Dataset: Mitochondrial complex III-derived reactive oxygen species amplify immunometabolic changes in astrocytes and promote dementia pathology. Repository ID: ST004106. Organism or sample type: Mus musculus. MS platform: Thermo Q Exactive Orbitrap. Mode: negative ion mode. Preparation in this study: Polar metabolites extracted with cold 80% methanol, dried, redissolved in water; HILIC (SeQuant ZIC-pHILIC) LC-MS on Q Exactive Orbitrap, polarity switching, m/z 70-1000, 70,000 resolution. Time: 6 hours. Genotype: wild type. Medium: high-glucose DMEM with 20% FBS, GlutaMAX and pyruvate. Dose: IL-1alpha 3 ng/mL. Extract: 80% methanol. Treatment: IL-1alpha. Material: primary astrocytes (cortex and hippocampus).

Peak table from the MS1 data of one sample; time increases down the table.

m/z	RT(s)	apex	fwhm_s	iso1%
470.087	701	3.0e4	9	-
132.025	703	3.5e5	12	-
89.044	703	4.4e4	19	-
196.061	703	2.9e4	19	-
132.034	704	2.0e5	22	-
189.989	704	2.0e5	15	-
305.995	704	1.4e5	12	-
154.012	704	1.3e5	11	-
131.990	704	1.2e5	10	-
214.033	704	9.1e4	13	-
265.992	704	4.5e4	11	-
440.050	704	4.5e4	11	-
421.011	704	3.4e4	5	-
421.024	704	3.2e4	5	-
273.883	704	2.9e4	10	-
217.083	705	2.9e5	16	-
214.021	705	2.4e5	13	-
428.056	705	1.0e5	9	-
99.045	705	1.0e5	28	-
210.910	705	9.1e4	13	-
191.986	705	7.0e4	13	-
309.019	705	6.7e4	10	-
213.017	705	4.2e4	18	-
251.976	705	3.5e4	9	-
195.906	706	1.6e5	38	-
248.077	706	1.3e5	14	-
157.050	706	1.1e5	37	-
243.062	706	9.8e4	14	-
246.062	706	8.2e4	14	-
189.976	706	6.7e4	15	-
236.015	706	5.8e4	10	-
390.071	706	5.4e4	9	-
211.971	706	4.4e4	10	-
168.944	706	3.6e4	7	-
152.035	707	7.9e4	87	-
296.023	707	6.1e4	10	-
192.988	707	4.3e4	12	-
300.048	709	3.4e5	22	-
343.991	709	2.4e5	20	12
185.056	709	1.7e5	15	-
355.041	709	1.0e5	9	-
317.059	709	9.5e4	10	-
330.996	709	9.0e4	11	-
580.122	709	8.9e4	11	-
302.037	709	6.7e4	17	-
281.124	709	5.6e4	32	-
317.047	709	3.9e4	6	-
392.996	709	3.5e4	9	-
406.902	709	3.3e4	7	-
195.041	709	3.3e4	11	-
371.014	709	3.2e4	7	-
169.098	709	3.1e4	12	-
141.067	709	2.8e4	12	-
168.066	709	2.7e4	53	-
216.018	709	2.7e4	9	-
175.047	710	1.8e5	12	-
215.020	710	1.6e5	14	-
168.836	710	1.5e5	15	-
132.026	710	1.4e5	9	-
172.830	710	1.4e5	15	-
132.041	710	1.2e5	12	-
321.067	710	1.0e5	17	-
115.015	710	9.0e4	99	-
142.020	710	8.9e4	73	-
219.999	710	6.6e4	6	-
295.031	710	5.6e4	11	-
129.092	710	5.2e4	20	-
225.049	710	4.4e4	6	-
458.068	710	4.1e4	5	-
239.057	710	3.4e4	12	-
142.026	710	3.3e4	27	-
136.048	711	3.6e4	22	-
78.959	712	3.6e5	6	-
242.052	712	3.0e5	18	-
170.833	712	2.7e5	15	-
291.048	712	2.6e5	14	-
265.018	712	2.5e5	12	-
210.931	712	2.5e5	17	-
324.087	712	1.5e5	14	-
215.041	712	1.5e5	14	-
179.063	712	1.3e5	12	-
260.980	712	1.2e5	18	-
293.010	712	1.2e5	12	-
382.100	712	1.0e5	11	-
184.022	712	8.6e4	11	-
239.093	712	8.2e4	14	-
185.082	712	7.7e4	77	-
342.995	712	7.5e4	20	-
217.018	712	7.4e4	6	-
325.041	712	7.3e4	9	-
136.991	712	7.0e4	48	-
244.031	712	6.7e4	10	-
273.026	712	5.7e4	10	-
174.829	712	5.4e4	15	-
150.056	712	5.3e4	42	-
179.066	712	5.2e4	11	-
214.951	712	4.3e4	10	-
217.003	712	4.2e4	36	-
197.045	712	3.9e4	12	-
286.912	712	3.7e4	11	-
281.999	712	3.4e4	9	-
116.043	712	3.3e4	20	-
150.002	712	3.0e4	12	-
239.064	714	2.2e5	15	-
215.022	714	2.1e5	12	-
179.048	714	1.8e5	15	-
204.051	714	1.4e5	16	-
258.982	714	1.3e5	20	-
175.061	714	1.2e5	12	-
237.124	714	1.1e5	42	-
209.934	714	6.2e4	16	-
436.038	714	5.6e4	7	-
114.936	714	4.8e4	33	-
219.051	714	4.7e4	15	-
108.045	714	4.5e4	41	-
178.993	714	3.4e4	9	-
333.075	714	3.1e4	6	-
116.972	715	1.8e5	21	-
277.033	715	1.7e5	18	-
172.958	715	1.4e5	48	-
191.056	715	9.9e4	78	-
96.009	715	9.7e4	66	-
215.046	715	8.7e4	15	-
117.056	715	8.0e4	79	-
378.097	715	4.9e4	18	-
215.117	715	4.6e4	11	-
140.017	715	4.1e4	7	-
169.025	715	3.8e4	22	-
255.233	716	1.9e5	395	-
194.046	716	1.6e5	16	-
176.056	716	1.5e5	16	-
71.014	716	1.1e5	31	-
156.066	716	1.1e5	32	-
259.970	716	1.0e5	11	-
270.101	716	9.9e4	72	-
170.997	716	9.7e4	51	-
274.104	716	9.6e4	26	-
127.003	716	6.5e4	18	-
117.929	716	5.7e4	38	-
555.154	716	5.2e4	6	-
80.917	716	4.1e4	18	-
150.019	716	4.1e4	25	-
138.056	716	3.8e4	33	-
177.982	716	3.8e4	33	-
469.077	716	3.5e4	11	-
197.970	717	3.5e5	11	-
281.030	717	3.1e5	10	-
124.007	717	3.0e5	14	-
175.025	717	2.4e5	12	-
237.988	717	1.6e5	12	-
303.012	717	1.6e5	10	28
445.051	717	6.8e4	15	-
92.928	717	6.4e4	18	-
139.007	717	5.9e4	28	-
274.141	717	5.2e4	20	-
145.014	717	4.7e4	56	-
140.994	717	4.6e4	50	-
142.015	717	4.3e4	25	-
115.051	717	3.9e4	58	-
230.962	717	3.8e4	5	-
334.054	718	2.4e5	11	-
312.025	718	2.3e5	10	-
334.007	718	1.9e5	7	-
506.155	718	1.5e5	12	-
253.009	718	1.3e5	10	-
282.023	718	1.2e5	12	-
228.965	718	1.1e5	10	-
199.967	718	1.1e5	11	-
136.040	718	9.1e4	91	-
304.044	718	9.1e4	14	-
174.031	718	7.0e4	11	-
187.010	718	6.4e4	49	-
252.997	718	5.8e4	12	-
365.001	718	4.2e4	6	-
139.040	718	3.7e4	12	-
331.071	718	3.0e4	14	-
222.015	720	2.6e5	14	13
351.069	720	2.5e5	10	-
343.019	720	2.3e5	10	-
478.089	720	1.4e5	12	-
239.087	720	1.3e5	18	-
217.989	720	1.2e5	15	-
268.983	720	9.3e4	14	-
162.023	720	5.6e4	9	-
189.040	720	4.8e4	21	-
100.040	720	4.8e4	36	-
304.005	720	4.3e4	9	-
445.082	720	3.9e4	17	-
304.061	720	3.3e4	21	-
175.988	720	3.3e4	12	-
248.023	720	3.1e4	10	-
447.137	720	3.1e4	6	-
295.966	720	2.4e4	10	-
212.962	721	2.4e5	11	-
266.088	721	2.0e5	15	-
326.961	721	2.0e5	12	-
146.025	721	1.6e5	60	-
282.033	721	1.5e5	22	-
270.931	721	1.5e5	15	-
360.011	721	1.4e5	20	-
